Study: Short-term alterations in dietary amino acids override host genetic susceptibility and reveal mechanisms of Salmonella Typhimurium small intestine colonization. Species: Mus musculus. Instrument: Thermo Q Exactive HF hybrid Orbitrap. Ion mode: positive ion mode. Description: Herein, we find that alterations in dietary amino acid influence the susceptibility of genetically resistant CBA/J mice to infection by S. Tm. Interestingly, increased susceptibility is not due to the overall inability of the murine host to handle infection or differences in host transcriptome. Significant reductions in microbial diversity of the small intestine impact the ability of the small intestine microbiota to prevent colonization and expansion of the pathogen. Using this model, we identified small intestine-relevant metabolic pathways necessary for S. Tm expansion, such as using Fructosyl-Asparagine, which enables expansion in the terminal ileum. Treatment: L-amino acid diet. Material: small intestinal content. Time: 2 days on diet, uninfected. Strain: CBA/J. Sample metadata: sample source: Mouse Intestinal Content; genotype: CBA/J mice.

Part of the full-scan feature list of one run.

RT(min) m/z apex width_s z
28.00 102.128 6.3e5 4 -
28.00 162.076 3.2e5 7 -
28.02 107.967 4.1e5 4 -
28.04 107.967 4.0e5 2 -
28.05 102.128 6.1e5 2 -
28.07 118.086 3.5e5 2 -
28.08 92.037 6.2e5 3 -
28.09 107.967 4.0e5 3 -
28.10 118.086 3.3e5 1 -
28.12 107.967 4.1e5 1 -
28.12 162.076 3.1e5 4 -
28.13 116.071 3.4e5 2 -
28.15 92.037 6.1e5 4 -
28.15 107.967 4.2e5 2 -
28.15 118.086 3.5e5 7 -
28.16 102.128 6.6e5 3 -
28.16 162.076 3.0e5 7 -
28.18 107.967 4.0e5 4 -
28.19 92.037 6.2e5 3 -
28.24 107.967 4.1e5 2 -
28.25 118.086 3.4e5 16 -
28.28 162.076 3.2e5 13 -
28.30 92.037 5.9e5 2 -
28.39 107.967 4.1e5 6 -
28.42 102.128 6.9e5 4 -
28.42 92.037 6.4e5 2 -
28.49 102.128 6.8e5 3 -
28.51 116.071 3.7e5 26 -
28.52 102.128 7.1e5 2 -
28.52 92.037 6.5e5 7 -
28.52 118.086 3.2e5 2 -
28.54 107.967 4.0e5 4 -
28.57 107.967 4.1e5 2 -
28.57 118.086 3.2e5 6 -
28.60 102.128 7.0e5 2 -
28.60 107.967 4.0e5 3 -
28.60 116.071 3.7e5 7 -
28.61 162.076 3.1e5 16 -
28.63 92.037 6.6e5 2 -
28.63 107.967 4.0e5 1 -
28.65 118.086 3.3e5 8 -
28.66 102.128 7.1e5 4 -
28.66 107.967 4.1e5 2 -
28.67 92.037 6.6e5 3 -
28.68 102.128 7.2e5 2 -
28.71 116.071 3.6e5 3 -
28.73 107.967 4.1e5 4 -
28.76 102.128 7.0e5 2 -
28.76 107.967 4.0e5 1 -
28.77 92.037 6.8e5 8 -
28.83 92.037 6.4e5 2 -
28.87 92.037 6.2e5 1 -
28.87 107.967 4.0e5 2 -
28.88 162.076 3.2e5 27 -
28.89 102.128 6.9e5 2 -
28.89 118.086 3.1e5 11 -
28.90 107.967 4.1e5 2 -
28.93 102.128 7.2e5 4 -
28.93 107.967 3.9e5 1 -
28.95 107.967 3.9e5 1 -
28.97 107.967 4.0e5 1 -
28.97 118.086 3.1e5 2 -
28.97 92.037 6.6e5 2 -
28.98 102.128 7.1e5 2 -
28.99 107.967 4.1e5 3 -
29.00 102.128 7.0e5 2 -
29.02 107.967 4.0e5 1 -
29.02 116.071 4.0e5 7 -
29.04 102.128 7.3e5 5 -
29.04 116.071 3.8e5 1 -
29.06 116.071 3.6e5 1 -
29.07 107.967 4.2e5 3 -
29.07 118.086 3.1e5 4 -
29.11 107.967 4.0e5 3 -
29.12 92.037 6.2e5 2 -
29.13 107.967 4.0e5 1 -
29.15 102.128 6.9e5 1 -
29.15 107.967 4.2e5 2 -
29.15 118.086 3.2e5 7 -
29.16 102.128 7.2e5 4 -
29.17 116.071 4.0e5 28 -
29.18 92.037 7.2e5 7 -
29.25 102.128 6.7e5 1 -
29.25 92.037 6.1e5 1 -
29.25 107.967 4.1e5 1 -
29.27 102.128 7.2e5 6 -
29.29 162.076 3.1e5 12 -
29.29 107.967 4.2e5 3 -
29.32 102.128 6.8e5 2 -
29.35 92.037 6.9e5 9 -
29.36 107.967 4.0e5 1 -
29.37 118.086 3.2e5 11 -
29.38 107.967 3.9e5 1 -
29.39 107.967 4.0e5 1 -
29.39 118.086 3.1e5 1 -
29.41 102.128 6.8e5 3 -
29.43 107.967 4.2e5 6 -
29.47 102.128 7.3e5 8 -
29.53 107.967 4.1e5 3 -
29.56 92.037 7.0e5 6 -
